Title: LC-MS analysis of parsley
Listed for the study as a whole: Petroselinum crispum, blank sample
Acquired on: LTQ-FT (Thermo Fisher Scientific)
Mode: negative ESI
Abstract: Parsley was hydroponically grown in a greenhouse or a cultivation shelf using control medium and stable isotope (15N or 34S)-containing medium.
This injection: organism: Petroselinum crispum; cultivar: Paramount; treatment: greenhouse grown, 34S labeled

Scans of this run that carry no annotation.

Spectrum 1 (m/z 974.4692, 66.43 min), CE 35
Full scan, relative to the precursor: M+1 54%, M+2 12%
intense: 308.085
moderate: 912.528 956.366
faint: 272.184 290.101 305.039 305.712 775.890 878.511 882.453 896.304 928.391 930.554 955.741

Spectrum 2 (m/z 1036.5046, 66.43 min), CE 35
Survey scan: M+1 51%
intense: 308.137 974.379 1018.354
moderate: 844.788 907.615 982.671 1000.636 1016.620
faint: 375.966 587.272 779.901 956.400 989.779 1015.685

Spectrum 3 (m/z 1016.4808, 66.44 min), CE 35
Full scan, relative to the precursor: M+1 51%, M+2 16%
intense: 308.203
moderate: 309.254 715.057 805.104 999.433
faint: 312.216 438.076 841.383 874.757 881.084 922.731 943.455 955.858 972.872

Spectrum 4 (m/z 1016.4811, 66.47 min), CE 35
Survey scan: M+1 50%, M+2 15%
intense: 308.152
moderate: 309.017 931.370 998.723 999.421
faint: 306.195 415.276 474.479 545.208 756.300 790.420 821.726 955.396 971.492

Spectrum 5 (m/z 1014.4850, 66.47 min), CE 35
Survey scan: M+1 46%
intense: 306.197
moderate: 996.258
faint: 482.132 684.279 684.887 691.849 730.676 844.573 952.358 956.058 968.548 969.923 988.508 992.265

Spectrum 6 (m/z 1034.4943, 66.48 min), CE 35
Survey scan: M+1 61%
intense: 306.110 905.598 1016.390
moderate: 308.238 590.422 699.205 703.911 872.141 884.364 909.612 972.365 990.053 997.480 998.262

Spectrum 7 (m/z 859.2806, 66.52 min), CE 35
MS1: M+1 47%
intense: 727.289
faint: 415.290

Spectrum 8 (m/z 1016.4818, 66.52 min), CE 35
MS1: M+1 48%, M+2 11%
intense: 308.166
moderate: 309.163 955.516 999.238
faint: 687.728 693.494 737.964 797.260 869.694 888.427 980.467 985.946 997.130 998.461

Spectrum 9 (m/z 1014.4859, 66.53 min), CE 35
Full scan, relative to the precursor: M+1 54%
intense: 306.112
moderate: 952.526 996.306
faint: 287.966 379.900 406.676 649.459 653.498 784.139 885.523 913.309 970.293 981.936

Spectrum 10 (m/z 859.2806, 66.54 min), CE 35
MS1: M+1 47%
intense: 728.297
moderate: 727.463
faint: 279.159 578.849 813.277 838.946

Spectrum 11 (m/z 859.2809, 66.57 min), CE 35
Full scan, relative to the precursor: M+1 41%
intense: 727.259
faint: 279.229 551.241

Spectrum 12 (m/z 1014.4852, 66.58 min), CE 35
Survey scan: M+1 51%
intense: 306.184
moderate: 952.480 996.309
faint: 288.210 374.423 404.286 567.393 684.548 730.113 885.356 921.866 954.034

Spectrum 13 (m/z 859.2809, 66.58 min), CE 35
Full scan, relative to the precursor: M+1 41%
intense: 728.246
moderate: 727.412
faint: 415.214 579.402 728.847

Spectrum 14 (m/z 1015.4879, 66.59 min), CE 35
intense: 306.185
moderate: 929.281 997.210
faint: 307.008 428.428 573.356 683.416 766.420 789.138 884.742 925.396 953.594 971.065 992.525

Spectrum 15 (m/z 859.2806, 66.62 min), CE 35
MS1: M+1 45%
intense: 727.122

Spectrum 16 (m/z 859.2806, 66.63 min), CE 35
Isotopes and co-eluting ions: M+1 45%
intense: 728.297
moderate: 727.159
faint: 579.320

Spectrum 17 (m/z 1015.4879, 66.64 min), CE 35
intense: 306.160
moderate: 307.232 743.030 804.872 953.163 997.457
faint: 289.090 669.052 698.534 837.279 853.242 930.831 936.635 985.370

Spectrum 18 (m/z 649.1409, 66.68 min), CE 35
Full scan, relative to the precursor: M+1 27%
intense: 605.276
faint: 397.372 427.004 546.328 575.069 588.178 602.295 604.617 616.429 631.263

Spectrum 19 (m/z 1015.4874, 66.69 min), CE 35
intense: 306.026 997.394
moderate: 307.031 747.404
faint: 588.898 605.385 606.654 895.294 928.036 953.301 961.550

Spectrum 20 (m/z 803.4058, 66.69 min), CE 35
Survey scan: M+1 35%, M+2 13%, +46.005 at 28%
intense: 785.422
moderate: 742.457
faint: 279.205 377.411 379.260 397.389 553.523 590.974 609.244 689.451 743.561 757.559 764.038 775.483

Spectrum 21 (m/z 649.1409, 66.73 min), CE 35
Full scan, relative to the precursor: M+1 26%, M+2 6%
intense: 605.218
faint: 231.930 253.239 397.296 398.204 411.333 415.153 416.320 606.940

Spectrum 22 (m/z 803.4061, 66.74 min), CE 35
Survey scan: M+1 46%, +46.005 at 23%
intense: 785.342
moderate: 742.356
faint: 354.762 379.174 397.152 405.412 503.444 591.251 608.517 609.403 623.230 743.307 757.267 759.232

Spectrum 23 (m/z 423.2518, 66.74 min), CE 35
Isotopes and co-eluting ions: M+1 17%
intense: 255.236

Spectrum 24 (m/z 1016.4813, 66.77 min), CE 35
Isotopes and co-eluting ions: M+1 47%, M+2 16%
intense: 308.197
moderate: 998.568
faint: 290.151 306.011 307.075 639.102 690.642 792.313 874.354 891.261 927.914 936.358 954.622 972.689

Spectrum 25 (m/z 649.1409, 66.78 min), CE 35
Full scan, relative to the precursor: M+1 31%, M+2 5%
intense: 605.163
faint: 253.132 345.994 397.197 398.146 399.159 415.067 416.137 569.292 588.218 602.301 602.997 606.074 631.362

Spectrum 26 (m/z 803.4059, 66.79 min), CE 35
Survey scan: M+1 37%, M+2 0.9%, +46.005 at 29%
intense: 785.440
moderate: 591.240 742.423
faint: 379.226 397.215 545.203 609.207 623.478 743.589 757.551 767.557

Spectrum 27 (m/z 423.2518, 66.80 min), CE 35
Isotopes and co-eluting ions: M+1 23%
intense: 255.304
faint: 166.983 185.181

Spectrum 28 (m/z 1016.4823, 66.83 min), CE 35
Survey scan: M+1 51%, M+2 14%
intense: 308.134
moderate: 998.325
faint: 290.130 546.184 774.063 850.764 869.094 881.833 917.680 954.555 970.321 972.761 987.190 999.724

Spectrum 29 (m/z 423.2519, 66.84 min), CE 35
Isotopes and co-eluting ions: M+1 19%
intense: 255.268
faint: 167.099

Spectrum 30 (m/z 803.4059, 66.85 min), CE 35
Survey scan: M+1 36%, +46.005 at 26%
intense: 786.498
moderate: 743.309
faint: 379.249 380.127 406.486 415.195 546.267 591.268 610.161 744.695 758.059 758.885 760.249 785.342

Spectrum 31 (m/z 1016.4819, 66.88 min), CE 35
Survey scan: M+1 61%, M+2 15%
intense: 308.219
moderate: 954.538 998.370
faint: 291.333 306.023 307.058 448.712 588.396 617.228 642.053 856.932 959.625 972.043 979.716

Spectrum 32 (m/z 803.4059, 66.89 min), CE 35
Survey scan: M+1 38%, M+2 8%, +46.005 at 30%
intense: 786.433
moderate: 743.529 785.808
faint: 397.265 406.400 480.661 591.271 592.185 610.288 675.071 711.634 744.566 757.474 758.544

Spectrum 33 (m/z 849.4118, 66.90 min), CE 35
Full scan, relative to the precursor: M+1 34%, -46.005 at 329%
intense: 512.801 546.195 592.483 640.463 666.901 765.273 767.030 775.192 811.108 814.135 818.936
moderate: 757.575 789.341 807.361

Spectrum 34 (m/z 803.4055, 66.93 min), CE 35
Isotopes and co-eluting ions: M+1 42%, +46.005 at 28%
intense: 786.621
moderate: 743.517 785.943
faint: 363.311 379.108 397.403 398.057 534.258 591.374 592.298 610.179 709.544 744.600 758.237

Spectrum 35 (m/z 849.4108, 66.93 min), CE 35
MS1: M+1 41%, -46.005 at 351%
intense: 593.292 737.048 762.658 778.497 803.319 805.148 831.041
moderate: 311.119 564.409 587.285 685.483 817.320 821.701 826.761

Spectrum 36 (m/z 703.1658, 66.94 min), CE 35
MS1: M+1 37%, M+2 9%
intense: 659.183
faint: 451.190 545.334 617.169

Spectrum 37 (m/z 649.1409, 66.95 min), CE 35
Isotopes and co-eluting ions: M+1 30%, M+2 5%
intense: 606.243
faint: 288.123 398.354 415.367 474.996 487.596 546.497 562.178 589.477 603.441 611.872 614.285 622.554 632.117

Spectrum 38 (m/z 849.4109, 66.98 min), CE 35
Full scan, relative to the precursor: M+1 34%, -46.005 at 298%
intense: 753.707 762.535 805.450 846.865
moderate: 539.433 540.238 659.023 675.053 756.178 763.518 776.428 803.609 821.240 831.665

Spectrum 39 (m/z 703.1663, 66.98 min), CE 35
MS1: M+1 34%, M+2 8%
intense: 659.102
faint: 451.322 617.303

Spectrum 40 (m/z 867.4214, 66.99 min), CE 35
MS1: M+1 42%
intense: 511.798 779.499 823.078 849.521
moderate: 345.301 381.067 706.042 730.771 731.801 780.682 805.625 823.716 833.784 843.773

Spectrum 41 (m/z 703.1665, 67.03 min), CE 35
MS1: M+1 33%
intense: 659.145
faint: 513.194 617.214

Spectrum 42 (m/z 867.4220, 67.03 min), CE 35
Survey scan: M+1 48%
intense: 821.443 823.541 847.484 849.321
moderate: 284.988 368.712 383.373 451.539 593.306 694.080 775.574 777.318 839.380 852.218

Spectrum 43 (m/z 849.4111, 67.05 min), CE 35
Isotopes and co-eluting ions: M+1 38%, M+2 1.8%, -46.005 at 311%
intense: 324.209 493.958 600.476 729.167 750.213 752.820 787.207 803.717 805.959 822.873 832.468
moderate: 519.136 744.229 827.731

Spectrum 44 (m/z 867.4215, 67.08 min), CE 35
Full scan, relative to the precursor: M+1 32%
intense: 823.420
moderate: 397.263 487.270 525.359 605.286 619.269 647.279 687.422 703.832 734.379 736.730 744.949 831.659 834.075

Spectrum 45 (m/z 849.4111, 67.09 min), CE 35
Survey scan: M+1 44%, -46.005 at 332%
intense: 790.711 803.901 806.262 813.970 831.975
moderate: 280.299 479.313 555.164 672.534 674.496 743.024 763.862 786.857 828.278

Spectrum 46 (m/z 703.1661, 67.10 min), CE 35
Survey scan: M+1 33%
intense: 659.561 660.283
faint: 452.385 495.204 545.275 618.040 657.205 658.426 661.219 668.250 685.127 686.069

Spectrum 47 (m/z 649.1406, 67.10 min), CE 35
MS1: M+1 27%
intense: 606.246
faint: 276.200 319.096 382.392 487.217 564.224 569.552 578.437 580.516 603.725 604.448 605.156 613.320 631.527

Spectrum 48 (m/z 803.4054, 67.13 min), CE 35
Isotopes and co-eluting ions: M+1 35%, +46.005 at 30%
intense: 785.392
moderate: 591.291 742.408
faint: 379.177 396.969 405.257 609.228 743.415 759.104

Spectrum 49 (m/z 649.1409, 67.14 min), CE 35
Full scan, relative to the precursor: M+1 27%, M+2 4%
intense: 605.175
faint: 267.741 313.138 397.260 486.999 545.404 567.259 584.925 587.362 589.342 597.775 603.245 617.314 631.460

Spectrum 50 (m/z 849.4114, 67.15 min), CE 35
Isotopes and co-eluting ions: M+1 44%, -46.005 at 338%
intense: 539.386 764.318 790.147 832.277
moderate: 262.885 300.236 494.246 519.583 581.657 654.046 741.948 762.633 814.251 831.156

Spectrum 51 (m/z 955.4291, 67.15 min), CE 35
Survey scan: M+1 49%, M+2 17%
intense: 868.323
moderate: 808.428 834.429 894.372 895.430
faint: 774.490 815.552 835.643 836.511 850.502 866.411 875.502 937.427 938.497

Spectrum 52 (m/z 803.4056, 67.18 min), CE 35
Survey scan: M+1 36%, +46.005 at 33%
intense: 785.398
moderate: 742.445
faint: 379.102 397.191 591.128 609.230 743.396 757.542 759.499

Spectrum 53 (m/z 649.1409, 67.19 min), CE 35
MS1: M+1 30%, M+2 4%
intense: 605.191
faint: 312.792 533.205 602.963 605.831 613.104 617.353 629.465 630.637 631.396

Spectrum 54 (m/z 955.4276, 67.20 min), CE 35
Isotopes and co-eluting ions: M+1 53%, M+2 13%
intense: 868.529
moderate: 808.533 834.402 894.421 895.367
faint: 774.585 807.870 835.536 836.440 850.380 866.378 867.660 875.485 937.430

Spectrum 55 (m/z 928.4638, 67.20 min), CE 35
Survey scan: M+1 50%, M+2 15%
intense: 823.403 841.419 910.375
moderate: 309.202 327.215 545.228 563.359 797.434 884.485
faint: 310.253 546.272 589.328 780.460 867.393

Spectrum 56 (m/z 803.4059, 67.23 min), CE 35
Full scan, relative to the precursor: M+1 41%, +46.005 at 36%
intense: 785.398
moderate: 742.439
faint: 379.206 397.192 415.237 591.245 609.270 743.440 759.381

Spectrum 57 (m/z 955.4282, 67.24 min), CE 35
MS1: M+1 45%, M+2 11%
intense: 868.293
moderate: 808.466 834.451 894.362 895.546
faint: 774.402 807.731 835.449 836.575 850.384 866.396 875.453 937.330

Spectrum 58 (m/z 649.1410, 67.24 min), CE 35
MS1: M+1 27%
intense: 605.169
faint: 414.907 433.169 487.449 580.599 614.368 631.532

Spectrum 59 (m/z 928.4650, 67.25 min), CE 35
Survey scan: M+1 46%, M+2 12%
intense: 823.412 841.404 910.333
moderate: 327.117 545.314 676.302 867.363 884.433
faint: 309.115 310.109 563.371 694.462 797.391 909.720

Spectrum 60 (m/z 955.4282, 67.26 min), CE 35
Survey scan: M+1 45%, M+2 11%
intense: 869.408 896.468
moderate: 809.568 835.498 868.515 895.460
faint: 774.376 775.386 808.723 834.509 867.270 876.448 894.447 938.281

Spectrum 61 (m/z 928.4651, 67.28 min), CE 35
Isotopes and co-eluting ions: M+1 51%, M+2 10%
intense: 841.360 910.358
moderate: 327.170 545.416 563.299 823.397 884.453
faint: 309.306 310.272 589.376 676.314 780.322 797.420 867.517

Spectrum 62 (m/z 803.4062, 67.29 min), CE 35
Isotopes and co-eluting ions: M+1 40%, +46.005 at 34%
intense: 786.479
moderate: 785.584
faint: 379.182 397.156 591.115 592.412 608.982 610.273 716.546 743.132 743.917 757.829 758.748 760.356

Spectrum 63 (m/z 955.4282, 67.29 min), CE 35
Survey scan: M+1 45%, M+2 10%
intense: 835.449 869.442
moderate: 809.516 868.530 895.596 896.411
faint: 774.576 775.427 808.406 834.397 867.289 876.600 894.812 938.481

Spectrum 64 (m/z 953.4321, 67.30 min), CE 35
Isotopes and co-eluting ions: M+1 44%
intense: 866.360
moderate: 806.488 834.448 892.502 893.472
faint: 774.438 805.819 832.381 848.580 849.524 864.374 875.485 909.449 935.537

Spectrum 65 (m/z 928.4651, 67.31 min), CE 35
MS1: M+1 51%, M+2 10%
intense: 824.451 842.406 911.339
moderate: 327.125 328.229 545.353 841.477 885.433
faint: 310.247 546.514 563.596 564.301 590.382 798.293

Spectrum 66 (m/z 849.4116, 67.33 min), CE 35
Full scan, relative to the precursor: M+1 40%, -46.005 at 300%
intense: 539.238 737.646 762.685 763.863 789.137 803.209 805.244 813.931 831.452
moderate: 367.286 613.347 707.251 749.512 816.898

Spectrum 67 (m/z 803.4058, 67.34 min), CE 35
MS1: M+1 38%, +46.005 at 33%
intense: 786.533
moderate: 785.496
faint: 397.234 591.184 592.260 609.137 610.210 642.167 743.429 757.630 758.562 760.255 761.777 768.440

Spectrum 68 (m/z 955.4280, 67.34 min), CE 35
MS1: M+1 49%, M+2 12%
intense: 869.474
moderate: 775.478 809.483 835.465 868.676 895.398 896.415
faint: 807.628 808.826 834.366 867.380 876.510 894.600 938.217

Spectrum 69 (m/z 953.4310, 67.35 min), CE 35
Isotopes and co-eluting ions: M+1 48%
intense: 866.424
moderate: 774.514 806.437 834.387 892.422 893.418
faint: 704.323 791.491 815.350 832.489 848.577 864.472 875.431 935.354

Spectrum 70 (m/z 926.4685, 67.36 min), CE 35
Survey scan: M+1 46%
intense: 821.444 839.389 908.378
moderate: 325.123 543.324 795.407 882.515
faint: 307.145 308.264 544.294 561.343 587.274 692.230 865.388

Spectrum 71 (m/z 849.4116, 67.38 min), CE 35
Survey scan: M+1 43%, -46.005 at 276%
intense: 297.105 579.075 730.703 762.664 805.081
moderate: 365.066 486.147 539.433 681.324 687.509 787.385 816.570 819.245 829.420

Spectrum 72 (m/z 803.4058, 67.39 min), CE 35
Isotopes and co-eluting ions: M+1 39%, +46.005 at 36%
intense: 786.472
moderate: 785.518
faint: 397.104 398.187 591.186 592.316 609.303 610.353 698.676 743.530 744.516 757.402 758.641 760.350

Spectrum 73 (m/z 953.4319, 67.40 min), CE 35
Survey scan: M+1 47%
intense: 866.337
moderate: 806.431 834.460 892.409 893.448
faint: 774.313 832.297 848.487 864.501 867.265 875.566 908.954 935.259 936.505

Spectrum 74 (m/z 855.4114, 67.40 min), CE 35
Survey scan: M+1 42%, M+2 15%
intense: 768.424
moderate: 256.237 413.254 492.287 724.256 811.323 837.364
faint: 279.128 575.279 577.369 605.295 750.334 767.768 794.506

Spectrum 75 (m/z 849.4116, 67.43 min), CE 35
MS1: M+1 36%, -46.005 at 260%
intense: 592.930 790.482 805.510 815.645 829.184 831.377
moderate: 519.507 563.333 630.081 641.493 655.543 759.301 763.318 787.309

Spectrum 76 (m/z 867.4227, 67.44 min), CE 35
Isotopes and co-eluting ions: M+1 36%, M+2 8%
intense: 807.822
moderate: 523.262 545.298 587.364 709.649 719.544 804.419 808.468 814.684 821.675 823.415 848.961
faint: 650.617 749.447

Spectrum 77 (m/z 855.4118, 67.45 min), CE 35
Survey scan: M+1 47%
intense: 768.372
moderate: 492.313 811.408
faint: 256.226 279.177 474.358 575.428 577.411 605.479 623.093 724.281 750.556 794.348 837.367

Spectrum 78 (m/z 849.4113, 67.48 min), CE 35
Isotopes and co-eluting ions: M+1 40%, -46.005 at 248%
intense: 736.418 788.454 790.464 807.438 832.889
moderate: 475.369 507.293 518.412 539.367 553.428 594.280 763.594 806.632 832.028

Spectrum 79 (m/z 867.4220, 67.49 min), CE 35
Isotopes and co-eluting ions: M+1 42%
intense: 505.439 786.342 807.522 808.544 834.408 849.454
moderate: 315.325 534.903 587.183 687.772 694.424 746.723 776.871 791.151

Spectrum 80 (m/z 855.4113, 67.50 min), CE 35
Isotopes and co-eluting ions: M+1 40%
intense: 768.452
moderate: 492.250 575.290 577.380 794.349 811.354 837.393
faint: 256.208 277.201 279.270 413.352 623.169 750.422 809.266

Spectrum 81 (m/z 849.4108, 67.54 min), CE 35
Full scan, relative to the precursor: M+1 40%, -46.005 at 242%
intense: 519.329 636.420 806.245
moderate: 455.183 475.558 571.489 594.304 607.877 715.996 752.057 762.699 790.761 831.327 832.038

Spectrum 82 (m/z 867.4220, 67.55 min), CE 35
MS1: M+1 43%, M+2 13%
intense: 823.507 849.347
moderate: 327.132 445.382 587.174 631.592 647.221 722.936 762.143 775.166 804.589 820.846 830.913 836.073

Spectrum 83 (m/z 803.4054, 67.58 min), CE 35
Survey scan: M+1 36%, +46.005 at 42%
intense: 785.322
moderate: 742.512
faint: 379.248 397.110 591.243 609.206 743.518 757.547 759.441

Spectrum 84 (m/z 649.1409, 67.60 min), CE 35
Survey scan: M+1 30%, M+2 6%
intense: 605.228
faint: 415.153 416.347 529.928 565.019 575.427 578.099 588.218 617.764 620.509 630.402

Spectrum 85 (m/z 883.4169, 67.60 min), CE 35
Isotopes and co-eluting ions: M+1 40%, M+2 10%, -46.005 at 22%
intense: 471.328 839.583 865.094
moderate: 531.238 710.234 737.750 753.674 787.415 795.369 796.326 837.720 855.224

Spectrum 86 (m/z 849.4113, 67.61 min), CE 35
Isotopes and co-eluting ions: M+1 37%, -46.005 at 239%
intense: 832.554
moderate: 432.048 449.974 504.480 520.467 600.278 627.571 633.468 670.367 731.399 774.983 803.984 806.295 827.737

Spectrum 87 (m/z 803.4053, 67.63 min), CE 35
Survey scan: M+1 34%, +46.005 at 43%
intense: 785.343
moderate: 742.360
faint: 379.195 397.141 591.140 609.327 743.358 757.496 759.509

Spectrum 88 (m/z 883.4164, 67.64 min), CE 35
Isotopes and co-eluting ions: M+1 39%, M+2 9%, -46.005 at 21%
intense: 583.405 603.470 605.118
moderate: 627.352 675.218 707.403 714.790 741.900 796.711 837.054 839.693 841.598 845.730 865.704

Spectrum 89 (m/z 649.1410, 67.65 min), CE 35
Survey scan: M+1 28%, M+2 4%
intense: 605.275
faint: 312.324 399.340 415.208 416.257 587.480 603.449 606.201 616.531 631.522

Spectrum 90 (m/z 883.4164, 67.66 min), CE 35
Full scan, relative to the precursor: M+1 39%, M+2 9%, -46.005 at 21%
intense: 798.442 838.495 848.243
moderate: 272.131 384.995 556.861 675.955 695.401 750.139 794.002 830.604 847.211 869.387

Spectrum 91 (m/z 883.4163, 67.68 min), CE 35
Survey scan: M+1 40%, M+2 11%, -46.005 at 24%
intense: 796.279 859.807 863.172 864.896 865.574
moderate: 587.102 607.392 665.178 679.409 719.047 751.981 797.128 843.092 847.611
